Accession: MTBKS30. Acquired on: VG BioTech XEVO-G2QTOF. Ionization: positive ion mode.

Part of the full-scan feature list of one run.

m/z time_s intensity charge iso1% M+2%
605.271 654 6.2e2 - - -
686.296 654 4.5e2 - - -
235.173 654 4.1e2 - - -
655.280 654 3.8e2 - - -
465.382 654 3.7e2 - - -
782.566 654 3.3e2 - - -
373.263 654 2.7e2 - - -
605.243 654 2.7e2 - - -
433.146 654 2.5e2 - - -
123.116 654 2.4e2 - - -
421.364 654 1.9e2 - - -
282.278 654 1.9e2 - - -
237.220 654 1.4e2 - - -
377.325 655 8.1e2 - - -
622.274 655 7.4e2 - - -
623.297 655 6.9e2 - - -
685.283 655 5.5e2 - - -
297.240 655 5.3e2 - - -
249.258 655 5.3e2 - - -
640.271 655 4.4e2 - - -
509.379 655 4.4e2 - - -
673.292 655 4.0e2 - - -
591.385 655 3.5e2 - - -
679.442 655 3.4e2 - - -
110.020 655 3.0e2 - - -
371.255 655 2.7e2 - - -
592.257 655 2.3e2 - - -
109.101 655 2.3e2 - - -
527.237 655 2.2e2 - - -
411.217 655 2.1e2 - - -
293.213 655 2.1e2 - - -
337.270 655 1.9e2 - - -
265.256 655 1.8e2 - - -
619.240 655 1.7e2 - - -
466.400 655 1.5e2 - - -
702.545 655 1.4e2 - - -
137.132 655 1.4e2 - - -
592.267 656 6.4e2 - - -
503.339 656 5.7e2 - - -
570.461 656 4.3e2 - - -
255.230 656 4.1e2 - - -
438.372 656 3.7e2 - - -
599.289 656 2.9e2 - - -
512.416 656 2.8e2 - - -
235.135 656 2.3e2 - - -
181.123 656 2.0e2 - - -
717.316 656 1.9e2 - - -
515.372 657 5.7e2 - - -
415.284 657 5.1e2 - - -
635.416 657 5.0e2 - - -
526.431 657 4.8e2 1 46 -
482.407 657 4.7e2 1 31 -
489.319 657 4.5e2 - - -
459.373 657 4.0e2 - - -
609.289 657 3.0e2 - - -
268.081 657 2.8e2 - - -
510.416 657 2.6e2 - - -
614.468 657 2.5e2 - - -
548.369 657 2.5e2 - - -
279.093 657 2.3e2 - - -
469.254 657 2.3e2 - - -
702.528 657 1.3e2 - - -
421.351 659 6.4e2 - - -
149.023 659 6.4e2 - - -
672.267 659 4.7e2 1 36 -
146.977 659 3.0e2 - - -
112.021 659 2.2e2 - - -
121.063 659 2.2e2 - - -
170.097 659 1.9e2 - - -
394.355 659 1.7e2 - - -
635.267 659 1.4e2 - - -
654.312 661 8.4e2 - - -
488.290 661 3.4e2 - - -
354.413 661 3.4e2 - - -
235.183 661 1.7e2 - - -
655.295 663 6.6e2 - - -
169.084 663 4.9e2 - - -
171.149 663 4.7e2 - - -
571.328 663 1.4e2 - - -
699.305 664 7.3e2 - - -
146.981 664 5.9e2 - - -
207.155 664 3.0e2 - - -
526.222 664 2.7e2 - - -
251.186 664 2.6e2 - - -
136.022 664 2.6e2 - - -
627.271 665 6.5e2 - - -
153.135 665 4.7e2 - - -
170.093 665 3.3e2 - - -
187.126 665 3.0e2 - - -
532.320 665 1.9e2 - - -
687.266 666 6.5e2 - - -
1279.487 666 4.0e2 - - -
670.272 666 3.8e2 - - -
683.307 666 3.4e2 - - -
182.986 666 1.3e2 - - -
1229.523 669 4.2e2 - - -
142.097 669 2.5e2 - - -
200.165 669 2.4e2 - - -
717.293 669 2.2e2 - - -
507.207 669 2.0e2 - - -
612.268 669 1.8e2 - - -
273.632 670 4.5e2 - - -
716.546 670 1.8e2 - - -
781.497 670 1.5e2 - - -
588.332 670 1.3e2 - - -
643.275 672 3.9e2 - - -
589.257 672 3.0e2 - - -
561.372 672 1.3e2 - - -
675.254 672 1.3e2 - - -
656.289 673 4.0e2 - - -
540.446 673 2.2e2 - - -
605.405 673 2.2e2 - - -
589.243 674 3.5e2 - - -
641.291 674 3.5e2 - - -
270.282 674 1.7e2 - - -
473.322 674 1.6e2 - - -
129.110 674 1.5e2 - - -
354.406 677 3.3e2 - - -
649.422 677 2.7e2 - - -
530.313 677 1.7e2 - - -
112.085 677 1.6e2 - - -
226.179 677 1.5e2 - - -
289.137 678 4.7e2 - - -
236.145 678 2.9e2 - - -
599.407 678 2.7e2 - - -
198.149 678 2.2e2 - - -
225.167 678 1.6e2 - - -
533.342 679 6.2e2 - - -
512.389 679 4.2e2 - - -
171.150 679 3.5e2 - - -
240.157 679 2.3e2 - - -
1147.501 680 6.7e2 - - -
476.384 680 5.2e2 - - -
469.261 680 3.6e2 - - -
493.382 680 3.4e2 - - -
654.308 680 1.9e2 - - -
124.083 680 1.7e2 - - -
527.232 681 7.8e2 - - -
509.233 681 3.4e2 - - -
351.191 681 3.1e2 - - -
659.218 681 2.8e2 - - -
130.123 681 1.6e2 - - -
236.966 681 1.4e2 - - -
233.075 681 1.4e2 - - -
504.298 682 6.2e2 - - -
507.218 682 5.5e2 - - -
527.222 682 4.9e2 1 30 -
207.159 682 4.0e2 - - -
143.126 682 1.4e2 - - -
1011.478 682 1.4e2 - - -
638.259 685 4.5e2 - - -
652.277 685 4.2e2 - - -
672.268 685 2.2e2 - - -
654.258 685 1.7e2 - - -
1131.504 686 5.6e2 1 36 -
1254.553 686 4.9e2 - - -
693.235 686 4.3e2 - - -
653.316 688 2.3e2 - - -
605.270 688 2.1e2 - - -
365.171 688 1.7e2 - - -
254.154 689 3.2e2 - - -
242.287 689 2.0e2 - - -
512.303 691 5.9e2 2 68 -
985.639 691 5.2e2 - - -
251.189 691 1.5e2 - - -
512.310 692 8.4e2 2 48 -
430.239 692 5.8e2 - - -
149.022 692 5.8e2 - - -
468.281 692 5.3e2 - - -
534.319 692 3.8e2 - - -
541.228 692 3.0e2 - - -
102.091 692 1.5e2 - - -
987.659 692 1.5e2 - - -
898.611 693 6.3e2 - - -
899.590 693 4.6e2 - - -
943.615 693 3.4e2 - - -
231.100 693 2.8e2 - - -
832.627 693 2.6e2 - - -
347.183 693 2.6e2 - - -
532.332 693 2.4e2 - - -
169.086 693 1.9e2 - - -
275.123 693 1.6e2 - - -
242.279 693 1.4e2 - - -
766.513 694 7.3e2 1 57 -
678.473 694 4.9e2 - - -
335.199 694 3.6e2 - - -
656.539 694 3.4e2 - - -
121.064 694 1.5e2 - - -
142.096 694 1.4e2 - - -
70.064 694 1.3e2 - - -
744.582 695 4.0e2 1 40 -
468.778 695 2.9e2 - - -
719.373 695 2.9e2 - - -
547.374 695 2.4e2 - - -
152.111 695 2.2e2 - - -
788.598 695 2.1e2 - - -
811.519 695 1.7e2 1 49 -
701.571 695 1.6e2 - - -
591.390 695 1.6e2 - - -
700.584 695 1.6e2 - - -
502.328 695 1.4e2 - - -
565.144 695 1.4e2 - - -
568.474 696 5.2e2 1 49 -
527.232 696 3.7e2 - - -
479.824 696 2.9e2 - - -
612.514 696 2.8e2 - - -
354.401 696 2.2e2 - - -
635.449 696 2.1e2 - - -
876.654 696 2.0e2 - - -
723.464 696 2.0e2 - - -
365.165 696 1.9e2 - - -
129.066 696 1.5e2 - - -
527.261 696 1.5e2 - - -
722.510 697 4.7e2 - - -
855.584 697 2.1e2 - - -
363.157 697 1.8e2 - - -
129.108 697 1.7e2 - - -
284.331 697 1.4e2 - - -
153.143 700 2.1e2 - - -
524.444 700 2.0e2 - - -
242.283 700 1.9e2 - - -
524.463 700 1.9e2 - - -
534.814 700 1.6e2 - - -
634.444 700 4.2e2 - - -
656.516 700 2.4e2 - - -
111.020 700 2.3e2 - - -
86.080 700 1.9e2 - - -
399.192 700 1.8e2 - - -
469.270 700 1.8e2 - - -
853.562 701 8.1e2 - - -
593.275 701 3.2e2 - - -
458.279 701 1.9e2 - - -
458.325 701 1.8e2 - - -
143.126 701 1.5e2 - - -
501.839 701 1.5e2 - - -
234.962 701 1.4e2 - - -
353.211 702 2.9e2 - - -
337.208 702 2.4e2 - - -
593.261 702 2.0e2 - - -
251.183 702 1.8e2 - - -
422.311 702 1.8e2 - - -
275.130 702 1.6e2 - - -
854.608 702 1.6e2 - - -
136.018 702 1.4e2 - - -
607.309 703 4.4e2 - - -
509.231 703 4.3e2 1 25 -
608.281 703 2.8e2 - - -
365.180 703 2.8e2 - - -
508.223 703 1.5e2 - - -
457.273 703 6.9e2 - - -
645.253 703 5.9e2 - - -
507.209 703 3.5e2 - - -
399.184 703 2.1e2 - - -
103.130 703 1.8e2 - - -
415.187 703 1.8e2 - - -
533.332 703 1.7e2 - - -
810.563 703 1.7e2 - - -
149.020 703 1.6e2 - - -
321.125 703 1.3e2 - - -
289.141 704 6.2e2 - - -
419.315 704 6.0e2 1 26 -
541.219 704 3.9e2 - - -
593.289 704 2.8e2 - - -
810.534 704 2.6e2 - - -
646.244 704 2.1e2 - - -
189.956 704 1.6e2 - - -
100.078 704 1.5e2 - - -
1011.486 704 1.4e2 - - -
363.153 705 2.9e2 - - -
236.148 705 2.0e2 - - -
170.092 705 1.7e2 - - -
369.193 705 1.4e2 - - -
171.149 705 5.0e2 - - -
102.072 705 2.8e2 - - -
187.127 705 2.6e2 - - -
565.153 705 1.5e2 - - -
135.080 707 7.2e2 - - -
124.087 707 4.9e2 - - -
102.089 707 2.5e2 - - -
413.171 707 2.0e2 - - -
659.236 707 1.4e2 - - -
349.176 708 4.5e2 - - -
399.197 708 1.4e2 - - -
351.193 709 5.4e2 - - -
335.203 709 4.3e2 - - -
365.168 709 3.6e2 - - -
429.228 709 2.4e2 - - -
129.066 709 2.3e2 - - -
152.106 709 2.3e2 - - -
235.182 709 2.3e2 - - -
399.177 709 1.7e2 - - -
184.986 709 1.5e2 - - -
236.139 709 1.4e2 - - -
224.166 709 5.0e2 - - -
235.179 709 2.1e2 - - -
532.322 709 2.0e2 - - -
170.096 709 1.8e2 - - -
350.183 709 1.8e2 - - -
897.578 709 1.6e2 - - -
637.421 710 5.1e2 1 36 -
363.157 710 3.1e2 - - -
142.095 710 1.5e2 - - -
593.276 711 1.6e2 - - -
787.458 711 4.4e2 1 29 -
353.207 711 2.3e2 - - -
369.206 711 1.7e2 - - -
251.186 711 1.6e2 - - -
149.022 712 1.4e2 - - -
369.199 712 1.4e2 - - -
799.159 712 1.3e2 - - -
279.098 713 1.9e2 - - -
339.348 715 7.7e2 - - -
121.064 715 3.9e2 - - -
526.243 715 3.3e2 - - -
326.383 715 1.7e2 - - -
229.144 715 1.6e2 - - -
254.160 716 2.8e2 - - -
129.110 716 1.9e2 - - -
429.234 716 1.3e2 - - -
242.287 716 2.8e2 - - -
1013.660 716 2.2e2 - - -
505.308 717 3.5e2 - - -
353.215 717 2.1e2 - - -
515.862 717 1.5e2 - - -
347.176 717 1.4e2 - - -
354.411 718 5.1e2 - - -
794.560 718 3.5e2 - - -
504.808 718 3.3e2 - - -
1013.674 718 2.3e2 1 74 -
860.659 718 1.8e2 - - -
809.535 718 1.7e2 - - -
1013.713 719 2.2e2 - - -
413.167 719 1.7e2 - - -
353.204 719 1.6e2 - - -
351.175 719 1.6e2 - - -
706.523 719 1.5e2 - - -
925.628 719 7.9e2 1 63 -
749.530 719 7.3e2 - - -
349.179 719 4.8e2 - - -
482.294 719 4.1e2 - - -
507.211 719 3.7e2 1 36 19
526.826 719 3.2e2 - - -
112.087 719 3.0e2 - - -
122.924 719 2.9e2 - - -
207.160 719 2.7e2 - - -
971.645 719 2.4e2 - - -
772.621 719 2.4e2 - - -
750.523 719 2.1e2 - - -
189.962 719 1.7e2 - - -
816.629 719 1.4e2 - - -
153.138 720 5.2e2 - - -
969.654 720 5.0e2 - - -
548.331 720 3.8e2 - - -
493.842 720 3.1e2 - - -
351.198 720 2.9e2 - - -
391.270 720 1.6e2 - - -
279.093 720 1.4e2 - - -
969.636 721 4.5e2 - - -
224.166 721 4.3e2 - - -
526.314 721 4.0e2 1 56 -
152.111 721 1.5e2 - - -
685.574 721 1.4e2 - - -
504.304 721 7.0e2 - - -
661.474 721 6.4e2 - - -
750.511 721 3.8e2 - - -
335.196 721 3.7e2 - - -
254.147 721 2.7e2 - - -
351.183 721 2.3e2 - - -
640.546 721 2.3e2 - - -
728.596 721 2.0e2 - - -
284.334 721 1.6e2 - - -
391.288 721 1.4e2 - - -
795.567 723 1.9e2 - - -
684.549 723 1.8e2 - - -
617.441 724 7.9e2 1 31 -
135.080 724 7.6e2 - - -
289.142 724 7.4e2 - - -
661.459 724 5.2e2 - - -
573.411 724 5.0e2 1 19 -
882.585 724 3.4e2 - - -
507.220 724 2.9e2 - - -
505.297 724 2.2e2 - - -
684.583 724 1.7e2 - - -
369.211 724 1.5e2 - - -
441.333 724 3.4e2 - - -
662.475 724 1.6e2 - - -
60.045 724 1.4e2 - - -
608.279 724 1.3e2 - - -
573.421 725 2.6e2 - - -
509.216 725 1.9e2 - - -
552.469 725 1.8e2 1 39 -
505.314 725 1.7e2 - - -
234.962 726 4.4e2 - - -
529.384 726 3.4e2 - - -
254.155 726 3.4e2 - - -
367.173 726 1.6e2 - - -
508.455 726 1.4e2 - - -
335.200 726 4.7e2 - - -
242.283 726 2.5e2 - - -
111.019 726 1.9e2 - - -
